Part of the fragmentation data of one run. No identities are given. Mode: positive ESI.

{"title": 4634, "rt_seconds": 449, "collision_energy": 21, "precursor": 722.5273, "peak_list": [[184.074,0.014],[495.265,0.089],[551.328,0.169],[581.532,0.016],[607.391,0.292],[663.453,0.295],[664.457,0.016],[722.526,1.000]]}

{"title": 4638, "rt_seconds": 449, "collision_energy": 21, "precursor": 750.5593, "peak_list": [[81.070,0.041],[88.112,1.000],[89.115,0.340],[184.073,0.087],[362.277,0.101],[363.280,0.134],[388.293,0.096],[389.296,0.075],[390.300,0.066],[391.279,0.045],[392.282,0.054],[570.522,0.082],[571.471,0.045],[612.537,0.049],[694.517,0.108],[695.461,0.042]]}

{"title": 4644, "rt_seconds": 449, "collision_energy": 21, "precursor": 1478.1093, "peak_list": [[184.073,1.000],[718.574,0.102],[760.584,0.577],[761.588,0.054]]}

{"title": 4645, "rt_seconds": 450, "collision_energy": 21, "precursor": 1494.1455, "peak_list": [[184.073,0.897],[603.534,0.047],[734.569,0.164],[760.584,0.180],[1494.144,1.000]]}

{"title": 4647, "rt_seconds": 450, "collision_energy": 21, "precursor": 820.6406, "peak_list": [[184.073,1.000],[820.645,0.771]]}

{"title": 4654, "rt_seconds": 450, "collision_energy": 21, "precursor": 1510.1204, "peak_list": [[184.073,1.000],[760.584,0.894],[761.588,0.084],[766.534,0.046],[1510.123,0.287]]}

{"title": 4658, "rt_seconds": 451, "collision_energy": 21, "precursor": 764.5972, "peak_list": [[102.128,1.000],[184.073,0.365],[185.077,0.120],[186.078,0.149],[764.589,0.691]]}

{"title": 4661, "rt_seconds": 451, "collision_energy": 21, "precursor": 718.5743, "peak_list": [[184.073,1.000],[577.519,0.508],[718.579,0.758]]}

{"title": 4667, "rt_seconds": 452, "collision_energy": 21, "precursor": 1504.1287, "peak_list": [[184.073,1.000],[760.584,0.913],[761.588,0.075],[1504.142,0.363]]}

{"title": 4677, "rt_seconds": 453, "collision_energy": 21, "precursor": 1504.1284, "peak_list": [[184.073,1.000],[185.077,0.105],[760.585,0.289],[761.588,0.417],[762.591,0.238]]}

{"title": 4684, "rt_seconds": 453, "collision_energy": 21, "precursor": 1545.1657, "peak_list": [[184.073,1.000],[760.585,0.178],[786.600,0.175]]}

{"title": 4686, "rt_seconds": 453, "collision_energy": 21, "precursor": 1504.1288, "peak_list": [[184.073,1.000],[185.077,0.123],[760.585,0.174],[761.588,0.305],[762.591,0.259],[763.594,0.104]]}

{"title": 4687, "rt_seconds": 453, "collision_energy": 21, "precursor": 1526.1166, "peak_list": [[184.073,0.749],[577.519,0.093],[578.522,0.067],[599.501,0.315],[600.504,0.216],[723.493,0.380],[724.497,0.280],[760.585,0.281],[761.589,0.082],[782.567,1.000],[783.571,0.916],[784.578,0.075],[1526.123,0.148]]}

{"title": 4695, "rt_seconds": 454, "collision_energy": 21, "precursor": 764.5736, "peak_list": [[102.128,1.000],[184.073,0.864],[185.077,0.342],[186.078,0.373],[187.081,0.075]]}

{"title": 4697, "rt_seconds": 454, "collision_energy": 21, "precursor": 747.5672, "peak_list": [[184.073,1.000],[185.077,0.100],[604.537,0.075],[605.541,0.069],[606.544,0.311],[747.569,0.749]]}

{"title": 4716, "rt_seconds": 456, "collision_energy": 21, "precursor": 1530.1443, "peak_list": [[184.073,1.000],[185.077,0.057],[760.585,0.139],[761.589,0.201],[762.592,0.107],[786.601,0.413],[1530.159,0.378]]}

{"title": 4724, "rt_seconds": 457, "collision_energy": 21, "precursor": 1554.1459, "peak_list": [[184.073,1.000],[760.584,0.065],[786.600,0.624],[787.603,0.070],[809.585,0.041],[1554.161,0.426]]}

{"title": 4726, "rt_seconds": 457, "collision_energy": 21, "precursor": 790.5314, "peak_list": [[120.966,0.049],[164.008,0.149],[184.073,0.331],[185.077,0.097],[186.078,0.109],[605.550,0.864],[627.534,0.071],[649.516,0.439],[747.493,0.170],[790.540,1.000]]}

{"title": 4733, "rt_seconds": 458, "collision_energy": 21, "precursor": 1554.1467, "peak_list": [[184.073,1.000],[185.077,0.057],[786.600,0.412],[787.604,0.371]]}

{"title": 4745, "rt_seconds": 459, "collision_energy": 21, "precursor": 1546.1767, "peak_list": [[184.073,1.000],[185.077,0.122],[186.078,0.044],[599.501,0.043],[723.493,0.045],[760.585,0.056],[761.588,0.089],[762.592,0.075],[782.566,0.132],[786.601,0.062],[787.603,0.091],[788.606,0.088]]}

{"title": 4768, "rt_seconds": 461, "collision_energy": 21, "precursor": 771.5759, "peak_list": [[184.073,0.862],[185.077,0.077],[629.549,0.085],[630.553,1.000],[771.574,0.601]]}

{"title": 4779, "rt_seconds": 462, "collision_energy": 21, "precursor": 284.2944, "peak_list": [[284.056,0.007],[284.295,1.000]]}

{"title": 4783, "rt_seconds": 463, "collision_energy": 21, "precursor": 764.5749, "peak_list": [[102.128,1.000],[184.073,0.174],[185.077,0.068],[186.078,0.051],[387.289,0.079],[764.576,0.505]]}

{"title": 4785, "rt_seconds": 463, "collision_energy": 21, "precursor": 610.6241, "peak_list": [[74.096,0.493],[221.084,0.042],[239.095,0.043],[281.295,0.208],[282.279,0.206],[285.010,0.042],[299.061,0.059],[299.306,0.324],[355.070,0.312],[356.070,0.069],[537.535,1.000],[538.538,0.042],[610.624,0.465]]}

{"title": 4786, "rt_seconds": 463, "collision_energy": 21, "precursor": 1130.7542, "peak_list": [[184.073,0.008],[968.701,0.023],[1130.754,1.000]]}

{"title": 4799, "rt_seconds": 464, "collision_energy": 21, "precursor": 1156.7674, "peak_list": [[994.717,0.028],[1156.768,1.000]]}

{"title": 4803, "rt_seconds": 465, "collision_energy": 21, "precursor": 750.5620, "peak_list": [[88.112,1.000],[146.982,0.045],[184.073,0.229],[185.077,0.042],[361.274,0.054],[387.289,0.129],[496.340,0.049],[626.519,0.078],[707.492,0.056],[750.551,0.707]]}

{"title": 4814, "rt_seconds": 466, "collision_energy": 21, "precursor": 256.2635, "peak_list": [[194.009,0.042],[256.263,1.000]]}

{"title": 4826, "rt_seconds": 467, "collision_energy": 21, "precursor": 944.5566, "peak_list": [[146.982,0.147],[603.535,0.083],[625.517,0.347],[749.508,0.377],[750.514,0.040],[808.582,0.952],[809.587,0.074],[944.559,1.000]]}

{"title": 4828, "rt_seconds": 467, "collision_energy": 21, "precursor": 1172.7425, "peak_list": [[184.074,0.020],[297.116,0.005],[749.510,0.005],[782.564,0.006],[786.597,0.008],[787.598,0.005],[808.582,0.011],[809.585,0.005],[995.843,0.006],[1010.691,0.009],[1119.840,0.006],[1172.741,1.000]]}

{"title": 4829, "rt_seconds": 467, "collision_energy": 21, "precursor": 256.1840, "peak_list": [[125.107,0.010],[194.009,0.065],[256.184,1.000]]}

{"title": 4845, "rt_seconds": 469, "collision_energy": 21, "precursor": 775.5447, "peak_list": [[184.073,1.000],[185.077,0.121]]}

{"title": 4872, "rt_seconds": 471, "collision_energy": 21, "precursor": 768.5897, "peak_list": [[86.096,0.038],[120.966,0.035],[164.008,0.099],[184.073,0.823],[563.540,0.043],[605.550,0.069],[627.533,0.188],[709.514,0.174],[725.508,0.063],[768.595,1.000]]}

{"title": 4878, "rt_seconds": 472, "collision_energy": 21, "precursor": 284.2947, "peak_list": [[284.056,0.006],[284.295,1.000]]}

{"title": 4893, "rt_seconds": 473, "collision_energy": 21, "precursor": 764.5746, "peak_list": [[102.128,1.000],[184.073,0.247],[185.077,0.068],[262.253,0.103],[764.576,0.364]]}

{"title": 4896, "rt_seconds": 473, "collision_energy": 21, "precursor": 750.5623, "peak_list": [[88.112,1.000],[164.008,0.072],[184.073,0.135],[609.567,0.089],[707.498,0.125]]}

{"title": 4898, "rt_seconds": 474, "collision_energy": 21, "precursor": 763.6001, "peak_list": [[102.128,0.098],[184.073,1.000],[185.077,0.166],[186.078,0.052],[763.602,0.985]]}

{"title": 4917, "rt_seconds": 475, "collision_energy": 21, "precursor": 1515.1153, "peak_list": [[164.008,0.197],[184.073,0.270],[341.305,0.177],[605.550,1.000],[606.554,0.139],[627.532,0.070],[628.535,0.097],[629.550,0.883],[630.553,0.066],[725.509,0.075],[726.513,0.087],[746.589,0.083],[768.549,0.259],[769.552,0.387],[770.557,0.313],[1515.124,0.087]]}

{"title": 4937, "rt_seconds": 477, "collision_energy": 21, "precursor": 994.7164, "peak_list": [[994.716,1.000]]}

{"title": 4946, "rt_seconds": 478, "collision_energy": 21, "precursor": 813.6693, "peak_list": [[184.073,1.000],[185.077,0.136]]}

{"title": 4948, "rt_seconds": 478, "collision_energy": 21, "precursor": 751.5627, "peak_list": [[88.112,1.000],[89.115,0.118],[146.982,0.161],[361.273,0.106],[392.293,0.049],[605.547,0.064],[627.532,0.183],[708.502,0.048],[751.557,0.719]]}

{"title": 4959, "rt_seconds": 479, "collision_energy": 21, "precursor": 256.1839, "peak_list": [[88.076,0.008],[102.091,0.009],[194.009,0.061],[256.184,1.000]]}

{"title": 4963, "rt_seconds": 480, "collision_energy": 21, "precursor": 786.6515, "peak_list": [[184.073,1.000]]}

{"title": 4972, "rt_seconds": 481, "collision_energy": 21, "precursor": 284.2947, "peak_list": [[284.056,0.009],[284.295,1.000]]}

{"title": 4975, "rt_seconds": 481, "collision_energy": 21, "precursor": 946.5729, "peak_list": [[146.982,0.180],[605.550,0.097],[627.532,0.322],[751.525,0.389],[810.598,0.964],[811.602,0.072],[946.574,1.000]]}

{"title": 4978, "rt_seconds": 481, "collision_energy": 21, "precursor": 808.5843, "peak_list": [[86.096,0.071],[146.982,0.123],[164.008,0.017],[184.073,0.349],[262.253,0.038],[264.268,0.049],[511.275,0.023],[554.319,0.035],[603.534,0.061],[610.587,0.018],[625.511,0.205],[625.570,0.058],[628.602,0.051],[667.555,0.021],[749.499,0.157],[749.563,0.025],[776.553,0.028],[790.655,0.077],[808.577,1.000]]}

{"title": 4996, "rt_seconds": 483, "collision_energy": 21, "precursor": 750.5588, "peak_list": [[88.112,1.000],[184.073,0.041],[750.556,0.574]]}

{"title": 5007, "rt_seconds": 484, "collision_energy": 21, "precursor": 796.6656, "peak_list": [[184.073,1.000],[655.565,0.096]]}

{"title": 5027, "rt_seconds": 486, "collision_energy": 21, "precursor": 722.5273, "peak_list": [[88.112,0.013],[102.128,0.013],[184.073,0.265],[185.077,0.082],[186.078,0.029],[203.085,0.059],[224.922,0.012],[347.249,0.012],[397.159,0.013],[495.266,0.107],[551.328,0.193],[599.501,0.013],[607.391,0.290],[608.397,0.014],[663.453,0.306],[664.454,0.016],[722.527,1.000]]}

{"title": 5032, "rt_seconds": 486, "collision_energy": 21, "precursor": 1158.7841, "peak_list": [[996.731,0.028],[1158.784,1.000]]}

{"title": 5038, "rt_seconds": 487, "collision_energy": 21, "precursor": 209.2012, "peak_list": [[127.123,0.006],[149.023,0.054],[167.034,0.007],[203.086,0.017],[209.201,1.000]]}

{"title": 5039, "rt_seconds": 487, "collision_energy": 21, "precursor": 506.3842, "peak_list": [[54.021,0.523],[116.107,1.000],[179.022,0.541]]}

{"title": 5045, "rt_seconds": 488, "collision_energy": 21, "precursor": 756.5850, "peak_list": [[81.070,0.024],[85.101,0.039],[95.086,0.023],[146.982,0.024],[184.073,0.107],[363.291,0.036],[364.263,0.024],[364.294,0.043],[365.265,0.035],[365.296,0.042],[367.321,0.075],[390.277,0.023],[391.321,0.081],[392.324,0.150],[393.296,0.025],[393.329,0.088],[615.570,0.512],[756.587,1.000]]}

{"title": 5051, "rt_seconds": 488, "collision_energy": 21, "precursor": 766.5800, "peak_list": [[102.128,1.000],[103.131,0.266],[766.580,0.554]]}

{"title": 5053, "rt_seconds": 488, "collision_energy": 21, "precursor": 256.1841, "peak_list": [[194.009,0.060],[256.184,1.000]]}

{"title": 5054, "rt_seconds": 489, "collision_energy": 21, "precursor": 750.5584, "peak_list": [[88.112,1.000],[89.115,0.228],[709.514,0.060]]}

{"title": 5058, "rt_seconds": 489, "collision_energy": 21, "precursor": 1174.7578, "peak_list": [[184.074,0.010],[979.318,0.005],[1012.703,0.010],[1174.758,1.000]]}

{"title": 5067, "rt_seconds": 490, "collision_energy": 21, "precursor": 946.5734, "peak_list": [[146.982,0.150],[605.549,0.090],[627.531,0.272],[663.451,0.049],[751.524,0.358],[810.598,0.880],[811.602,0.074],[946.574,1.000]]}

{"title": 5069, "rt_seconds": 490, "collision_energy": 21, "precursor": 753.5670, "peak_list": [[88.112,0.718],[89.115,0.229],[164.008,0.055],[363.289,0.100],[391.320,0.031],[392.292,0.044],[685.435,0.037],[710.517,0.127],[753.564,1.000]]}

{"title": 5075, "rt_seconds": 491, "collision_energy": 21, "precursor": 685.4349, "peak_list": [[685.205,0.016],[685.435,1.000]]}

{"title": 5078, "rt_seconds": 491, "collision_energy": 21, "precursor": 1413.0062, "peak_list": [[607.390,0.087],[663.455,0.094],[750.558,1.000],[751.560,0.068]]}

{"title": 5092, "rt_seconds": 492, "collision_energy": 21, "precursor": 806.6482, "peak_list": [[806.648,1.000]]}

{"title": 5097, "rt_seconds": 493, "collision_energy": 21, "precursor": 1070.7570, "peak_list": [[121.019,0.199],[169.818,0.187],[372.179,0.221],[395.854,0.216],[551.326,0.388],[607.391,0.569],[625.170,0.205],[663.455,0.889],[798.538,1.000]]}

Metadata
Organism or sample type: Homo sapiens; human cytomegalovirus
Acquired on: Thermo Orbitrap Exploris 240
Preparation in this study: Cells scraped in cold 50% methanol, two chloroform extractions, dried under nitrogen, resuspended in chloroform:methanol:isopropanol 1:1:1. Reversed-phase Kinetex C18 LC, Orbitrap Exploris 240, positive mode.
Run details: method: positive mode, reversed phase C18; material: cultured primary fibroblast cells; treatment: HCMV infection with vehicle (water); time: 72 hours post infection; strain: primary human foreskin fibroblasts (HFF)
Study: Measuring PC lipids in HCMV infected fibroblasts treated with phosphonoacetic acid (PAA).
